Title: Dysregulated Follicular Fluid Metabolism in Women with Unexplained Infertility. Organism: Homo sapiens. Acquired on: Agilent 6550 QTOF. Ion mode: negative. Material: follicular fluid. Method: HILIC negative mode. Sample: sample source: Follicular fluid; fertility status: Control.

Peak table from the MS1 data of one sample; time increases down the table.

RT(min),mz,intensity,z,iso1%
13.68,190.9558,7.2e2,-,-
13.68,123.0138,6.6e2,-,-
13.68,200.9407,5.8e2,-,-
13.68,437.3210,5.5e2,-,-
13.68,528.2273,5.5e2,-,-
13.68,356.9967,5.0e2,-,-
13.69,238.9002,9.5e2,-,-
13.69,539.2484,6.6e2,-,-
13.69,244.9894,5.9e2,-,-
13.69,331.0065,5.6e2,-,-
13.69,233.0019,5.1e2,-,-
13.69,363.2532,5.0e2,-,-
13.69,329.0932,4.9e2,-,-
13.69,530.2293,4.7e2,-,-
13.69,339.1973,4.3e2,-,-
13.69,297.8679,4.2e2,-,-
13.71,237.9011,1.2e3,-,-
13.71,433.0653,9.1e2,-,-
13.71,109.0290,8.6e2,-,-
13.71,190.9965,8.2e2,-,-
13.71,191.0180,7.8e2,-,-
13.71,347.1009,7.5e2,-,-
13.71,346.0010,7.5e2,-,-
13.71,239.0866,7.4e2,-,-
13.71,355.1124,5.5e2,-,-
13.71,145.0125,5.2e2,-,-
13.71,497.2735,5.2e2,-,-
13.71,161.8395,4.6e2,-,-
13.71,455.0718,4.5e2,-,-
13.71,507.3675,4.4e2,-,-
13.71,274.8849,4.1e2,-,-
13.71,156.9924,3.4e2,-,-
13.71,193.0365,3.2e2,-,-
13.75,245.0908,1.2e3,-,-
13.75,195.9747,8.9e2,-,-
13.75,233.0648,7.7e2,-,-
13.75,454.0763,6.0e2,-,-
13.75,285.0386,5.9e2,-,-
13.75,403.0691,4.4e2,-,-
13.75,327.2519,4.3e2,-,-
13.82,370.9979,1.0e3,-,-
13.82,218.9864,1.0e3,-,-
13.82,163.0017,9.8e2,-,-
13.82,158.9871,9.7e2,-,-
13.82,267.0692,8.0e2,-,-
13.82,337.2381,6.9e2,-,-
13.82,216.9917,6.6e2,-,-
13.82,283.2621,6.4e2,-,-
13.82,270.7965,6.2e2,-,-
13.82,100.0397,6.1e2,-,-
13.82,116.9236,5.9e2,-,-
13.82,356.8583,5.8e2,-,-
13.82,307.0029,5.1e2,-,-
13.82,321.0162,5.0e2,-,-
13.82,361.2383,4.5e2,-,-
13.82,187.0964,4.1e2,-,-
13.82,389.0012,3.7e2,-,-
13.82,139.9986,3.6e2,-,-
13.83,339.2522,1.0e3,-,-
13.83,645.2392,8.6e2,-,-
13.83,232.9866,7.7e2,-,-
13.83,253.0459,6.3e2,-,-
13.83,391.0924,6.0e2,-,-
13.83,203.0671,5.2e2,-,-
13.83,441.2519,5.0e2,-,-
13.83,225.0020,4.9e2,-,-
13.83,316.9991,4.7e2,-,-
13.83,336.8847,4.6e2,-,-
13.83,361.0822,4.0e2,-,-
13.87,423.1588,1.2e3,-,-
13.87,263.0203,1.1e3,-,-
13.87,209.0286,9.2e2,-,-
13.87,268.7997,7.7e2,-,-
13.87,439.3423,7.5e2,-,-
13.87,218.8915,7.1e2,-,-
13.87,292.1172,6.5e2,-,-
13.87,206.9880,5.9e2,-,-
13.87,386.1677,5.8e2,-,-
13.87,173.0068,5.7e2,-,-
13.87,271.2235,4.7e2,-,-
13.87,143.0340,4.0e2,-,-
13.87,461.3279,3.6e2,-,-
13.87,161.0268,3.4e2,-,-
13.88,293.0300,8.3e2,-,-
13.88,387.1779,8.0e2,-,-
13.88,393.2679,7.0e2,-,-
13.88,226.9971,6.6e2,-,-
13.88,321.0236,6.6e2,-,-
13.88,187.0036,6.2e2,-,-
13.88,183.0396,6.1e2,-,-
13.88,479.3361,5.9e2,-,-
13.88,134.0176,5.5e2,-,-
13.88,161.0462,5.3e2,-,-
13.88,272.9966,4.8e2,-,-
13.88,429.1971,4.6e2,-,-
13.88,329.0064,4.5e2,-,-
13.88,481.2790,4.4e2,-,-
13.88,360.8672,3.9e2,-,-
13.90,134.9420,1.1e3,-,-
13.90,217.0325,1.1e3,-,-
13.90,150.0287,9.5e2,-,-
13.90,297.2416,6.0e2,-,-
13.90,233.0041,5.5e2,-,-
13.90,394.8393,5.3e2,-,-
13.90,255.2291,5.1e2,-,-
13.90,372.0988,4.4e2,-,-
13.90,362.9979,3.7e2,-,-
13.94,217.0288,8.7e2,-,-
13.94,216.0871,6.0e2,-,-
13.94,205.0345,5.7e2,-,-
13.94,346.9969,3.9e2,-,-
14.00,251.0416,9.1e2,-,-
14.00,253.0499,6.8e2,-,-
14.00,199.0052,6.6e2,-,-
14.00,483.1431,5.6e2,-,-
14.00,197.9719,5.1e2,-,-
14.00,421.2271,5.1e2,-,-
14.00,152.0339,4.5e2,-,-
14.00,276.0492,4.1e2,-,-
14.04,566.1207,1.2e3,1,33
14.04,387.1814,1.0e3,-,-
14.04,224.0554,9.7e2,-,-
14.04,355.0489,9.2e2,-,-
14.04,190.0346,8.5e2,-,-
14.04,150.8862,7.1e2,-,-
14.04,250.0392,6.9e2,-,-
14.04,300.9919,6.5e2,-,-
14.04,339.2022,5.7e2,-,-
14.04,161.8414,5.4e2,-,-
14.04,256.9999,4.9e2,-,-
14.04,258.9177,4.6e2,-,-
14.04,144.0430,3.9e2,-,-
14.08,193.9778,9.3e2,-,-
14.08,358.9842,8.7e2,-,-
14.08,218.9899,7.4e2,-,-
14.08,233.0669,7.2e2,-,-
14.08,153.8641,6.4e2,-,-
14.08,152.8827,5.9e2,-,-
14.08,154.9922,5.6e2,-,-
14.08,349.2365,5.3e2,-,-
14.08,266.8031,4.0e2,-,-
14.10,239.0327,7.9e2,-,-
14.10,200.9965,7.7e2,-,-
14.10,396.1342,6.6e2,-,-
14.10,312.8875,6.3e2,-,-
14.10,309.2051,5.8e2,-,-
14.10,112.9850,5.2e2,-,-
14.10,284.9974,4.7e2,-,-
14.10,202.9330,4.0e2,-,-
14.10,424.1641,3.8e2,-,-
14.10,285.2060,3.4e2,-,-
14.14,350.9950,6.3e2,-,-
14.14,101.0228,4.9e2,-,-
14.14,231.0518,4.8e2,-,-
14.14,274.8827,4.6e2,-,-
14.20,484.2818,1.2e3,1,49
14.20,163.0053,9.9e2,-,-
14.20,308.0970,9.1e2,-,-
14.20,300.0085,8.6e2,-,-
14.20,195.9758,8.3e2,-,-
14.20,450.3119,8.0e2,-,-
14.20,182.9900,7.4e2,-,-
14.20,183.0359,6.8e2,-,-
14.20,294.1805,5.6e2,-,-
14.20,411.1826,5.1e2,-,-
14.20,377.0833,4.8e2,-,-
14.20,189.0403,4.3e2,-,-
14.20,296.9941,3.9e2,-,-
14.20,383.0079,3.4e2,-,-
14.20,451.0267,3.0e2,-,-
14.23,267.0099,7.6e2,-,-
14.23,351.2516,7.6e2,-,-
14.23,313.2373,6.3e2,-,-
14.23,216.0560,6.1e2,-,-
14.23,389.0747,5.6e2,-,-
14.23,268.9906,4.9e2,-,-
14.23,295.0044,4.4e2,-,-
14.23,395.2753,4.4e2,-,-
14.23,393.2974,4.1e2,-,-
14.23,537.4130,3.7e2,-,-
14.23,347.2574,3.4e2,-,-
14.23,314.1646,3.3e2,-,-
14.28,309.1728,9.8e2,-,-
14.28,153.0538,9.1e2,-,-
14.28,315.0036,7.1e2,-,-
14.28,233.0641,6.8e2,-,-
14.28,313.2323,5.7e2,-,-
14.28,238.9879,5.1e2,-,-
14.28,271.2269,5.1e2,-,-
14.28,234.9902,4.7e2,-,-
14.28,154.0593,3.9e2,-,-
14.30,248.9738,1.2e3,-,-
14.30,170.9866,1.1e3,-,-
14.30,178.8847,9.0e2,-,-
14.30,300.0374,8.8e2,-,-
14.30,203.0605,7.2e2,-,-
14.30,203.0008,6.6e2,-,-
14.30,144.9694,6.5e2,-,-
14.30,226.9889,5.9e2,-,-
14.30,316.8739,5.5e2,-,-
